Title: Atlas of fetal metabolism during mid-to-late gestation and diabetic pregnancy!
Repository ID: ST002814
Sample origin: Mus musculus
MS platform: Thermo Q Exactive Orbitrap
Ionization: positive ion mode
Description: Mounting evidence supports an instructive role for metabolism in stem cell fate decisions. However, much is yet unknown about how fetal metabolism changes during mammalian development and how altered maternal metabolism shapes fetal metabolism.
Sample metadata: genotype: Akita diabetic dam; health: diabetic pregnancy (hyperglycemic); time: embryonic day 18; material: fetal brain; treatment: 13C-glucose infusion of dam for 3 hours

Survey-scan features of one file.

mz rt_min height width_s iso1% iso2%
291.0681 11.78 1.2e4 80 - -
487.2124 11.78 1.1e4 21 - -
197.0084 11.78 9.0e3 66 - -
118.1003 11.78 8.5e3 73 - -
219.9829 11.78 8.5e3 42 - -
239.9638 11.78 6.1e3 46 - -
351.9365 11.78 6.1e3 35 - -
166.9748 11.78 5.5e3 18 - -
347.1416 11.83 2.0e4 27 - -
163.0326 11.83 1.4e4 76 - -
171.1376 11.83 1.3e4 41 - -
157.0283 11.83 8.7e3 91 - -
396.9152 11.83 7.4e3 42 - -
251.1597 11.89 1.6e5 24 28 17
325.1599 11.89 8.8e4 27 14 -
257.1797 11.89 5.0e4 24 - -
254.1695 11.89 1.9e4 21 - -
198.0008 11.89 9.9e3 63 - -
257.1531 11.95 7.8e4 31 10 -
209.0746 11.95 6.2e4 27 - -
260.1713 11.95 5.1e4 24 - -
231.0689 11.95 3.2e4 24 - -
266.0782 11.95 3.1e4 24 - -
249.0669 11.95 2.5e4 20 - -
289.0408 11.95 1.6e4 20 - -
268.1627 11.95 1.2e4 20 - -
211.0720 11.95 1.1e4 17 - -
147.0947 12.01 2.2e5 13 - -
129.1022 12.01 1.0e5 13 - -
255.0971 12.01 9.8e4 36 14 -
84.0813 12.01 9.3e4 10 - -
250.0505 12.01 9.0e4 51 - -
212.0635 12.01 7.1e4 27 - -
251.1347 12.01 6.5e4 27 - -
267.1123 12.01 5.4e4 30 - -
204.1341 12.01 5.2e4 27 - -
229.1543 12.01 4.9e4 30 - -
246.2229 12.01 2.6e4 20 - -
247.1779 12.01 2.3e4 33 - -
363.0456 12.01 2.3e4 23 - -
621.1920 12.01 2.3e4 20 83 -
267.0586 12.01 2.3e4 24 - -
246.2827 12.01 2.1e4 24 - -
246.1940 12.01 2.1e4 17 - -
621.5683 12.01 2.1e4 70 - -
402.1636 12.01 2.0e4 17 - -
345.0479 12.01 1.8e4 17 - -
710.5049 12.01 1.7e4 24 - -
130.0698 12.01 1.6e4 17 - -
311.0351 12.01 1.6e4 13 - -
429.1415 12.01 1.4e4 13 - -
246.0815 12.01 1.3e4 27 - -
216.6314 12.01 1.3e4 17 - -
118.0889 12.01 1.1e4 39 - -
224.1280 12.01 9.0e3 411 - -
385.0280 12.01 8.4e3 17 - -
215.1637 12.01 8.2e3 94 - -
147.1175 12.06 2.0e5 20 - -
185.0685 12.06 1.8e5 17 - -
212.1281 12.06 1.0e5 87 7 -
147.1041 12.06 8.9e4 26 - -
212.1053 12.06 8.5e4 77 - -
210.1084 12.06 6.5e4 26 - -
331.1645 12.06 6.3e4 20 - -
226.0858 12.06 6.1e4 27 - -
267.0711 12.06 5.4e4 20 - -
123.5944 12.06 4.9e4 20 - -
340.1893 12.06 4.7e4 20 - -
317.2177 12.06 4.2e4 26 - -
207.0505 12.06 3.6e4 20 - -
499.2519 12.06 2.6e4 13 - -
130.1022 12.06 2.5e4 20 - -
559.2685 12.06 2.4e4 13 - -
353.1461 12.06 2.2e4 20 - -
413.1764 12.06 1.8e4 17 - -
187.0665 12.06 1.8e4 13 - -
74.0237 12.06 1.8e4 33 - -
225.0519 12.06 1.8e4 24 - -
169.1528 12.06 1.8e4 13 - -
435.1452 12.06 1.7e4 17 - -
335.1861 12.06 1.7e4 13 - -
375.1372 12.06 1.6e4 13 - -
670.1009 12.06 1.4e4 17 - -
169.1183 12.06 1.4e4 13 - -
256.1752 12.06 1.1e4 47 - -
173.1092 12.06 1.1e4 17 - -
278.2110 12.06 8.2e3 59 - -
191.1024 12.11 2.4e5 26 7 -
337.1815 12.11 1.5e5 17 14 -
315.1870 12.11 1.3e5 20 22 -
212.0149 12.11 8.9e4 20 - -
359.1635 12.11 7.6e4 17 - -
461.2922 12.11 7.0e4 17 - -
413.1634 12.11 6.7e4 17 - -
337.1690 12.11 5.5e4 23 - -
477.2696 12.11 5.0e4 17 - -
483.2741 12.11 4.5e4 17 - -
289.0529 12.11 4.3e4 24 - -
629.3803 12.11 3.1e4 13 - -
435.1583 12.11 3.0e4 13 - -
207.0917 12.11 2.5e4 20 - -
212.1152 12.11 2.0e4 60 - -
527.2501 12.11 1.8e4 13 - -
246.0764 12.11 1.8e4 17 - -
285.0687 12.11 1.7e4 23 - -
423.1818 12.11 1.7e4 29 - -
131.0833 12.11 1.5e4 13 - -
253.1324 12.11 1.3e4 20 - -
457.1404 12.11 1.3e4 13 - -
288.1312 12.11 1.2e4 20 - -
146.1175 12.11 1.1e4 43 - -
331.1733 12.11 9.8e3 17 - -
114.0551 12.11 8.0e3 382 - -
147.1078 12.17 2.2e5 16 - -
212.1769 12.17 1.1e5 60 - -
147.0993 12.17 8.7e4 16 - -
174.1236 12.17 8.2e4 26 - -
258.1097 12.17 3.3e4 29 - -
130.1254 12.17 2.7e4 23 - -
225.0898 12.17 2.2e4 26 - -
112.0759 12.17 2.1e4 29 - -
358.3785 12.17 1.5e4 13 - -
454.1956 12.17 1.3e4 20 - -
130.1055 12.17 1.2e4 23 - -
101.1076 12.17 1.2e4 20 - -
475.1685 12.17 1.2e4 16 - -
307.0503 12.17 7.7e3 17 - -
392.2865 12.17 7.1e3 70 - -
490.1644 12.23 1.9e5 19 16 -
147.0871 12.23 7.6e4 26 - -
147.1026 12.23 5.2e4 26 - -
512.1470 12.23 4.8e4 13 - -
147.1273 12.23 3.0e4 23 - -
385.2438 12.23 2.1e4 22 - -
147.1408 12.23 1.6e4 29 - -
128.0706 12.23 1.3e4 60 - -
162.1123 12.23 1.3e4 184 - -
262.1432 12.23 9.3e3 256 - -
150.0760 12.23 8.8e3 108 - -
321.9195 12.28 5.1e4 23 - -
506.1279 12.28 4.4e4 22 - -
306.0813 12.28 3.9e4 19 - -
833.2096 12.28 2.1e4 26 - -
262.0501 12.28 1.9e4 36 - -
462.1455 12.28 1.5e4 80 - -
320.2172 12.28 9.3e3 33 - -
113.0599 12.28 8.8e3 122 - -
322.2292 12.33 9.7e4 23 - -
258.0604 12.33 8.6e4 19 - -
811.2230 12.33 4.5e4 16 - -
383.2168 12.33 3.9e4 76 - -
679.2686 12.33 3.6e4 16 - -
546.1589 12.33 2.5e4 16 - -
382.2000 12.33 1.7e4 26 - -
827.1979 12.33 1.6e4 16 - -
321.9961 12.33 1.6e4 16 - -
491.1521 12.33 1.5e4 19 - -
154.0862 12.33 1.4e4 67 - -
447.3458 12.33 1.1e4 73 - -
226.1071 12.33 1.0e4 40 - -
166.0975 12.33 1.0e4 89 - -
173.1167 12.33 8.4e3 88 - -
367.1341 12.38 1.6e5 19 13 -
276.0709 12.38 1.5e5 19 13 -
681.1004 12.38 1.4e5 13 23 -
986.1950 12.38 1.4e5 13 39 -
353.1184 12.38 1.4e5 13 - -
194.0446 12.38 1.1e5 19 - -
256.1650 12.38 1.1e5 428 13 -
286.0553 12.38 1.0e5 19 14 -
73.9025 12.38 9.9e4 10 - -
276.1952 12.38 8.0e4 506 - -
212.0552 12.38 7.9e4 19 - -
401.0495 12.38 7.1e4 29 16 -
533.1637 12.38 5.7e4 19 - -
643.1453 12.38 5.6e4 16 - -
981.2413 12.38 5.3e4 13 - -
397.1081 12.38 5.0e4 16 - -
571.1196 12.38 4.2e4 16 - -
876.2133 12.38 3.9e4 16 - -
73.3520 12.38 3.6e4 13 - -
212.1382 12.38 3.2e4 33 - -
130.0498 12.38 3.2e4 63 - -
80.5183 12.38 3.0e4 19 - -
240.0501 12.38 3.0e4 13 - -
257.1490 12.38 2.8e4 13 - -
102.0553 12.38 2.4e4 666 - -
228.1229 12.38 2.4e4 46 - -
400.0533 12.38 2.2e4 13 - -
348.0717 12.38 2.1e4 23 - -
212.0782 12.38 2.1e4 59 - -
667.1040 12.38 1.9e4 16 - -
166.0496 12.38 1.7e4 16 - -
743.1040 12.38 1.7e4 16 - -
111.0069 12.38 1.5e4 13 - -
204.1228 12.38 1.5e4 231 - -
415.2105 12.38 1.3e4 73 - -
439.2103 12.38 1.2e4 29 - -
618.0731 12.38 1.1e4 26 - -
310.0862 12.38 9.7e3 22 - -
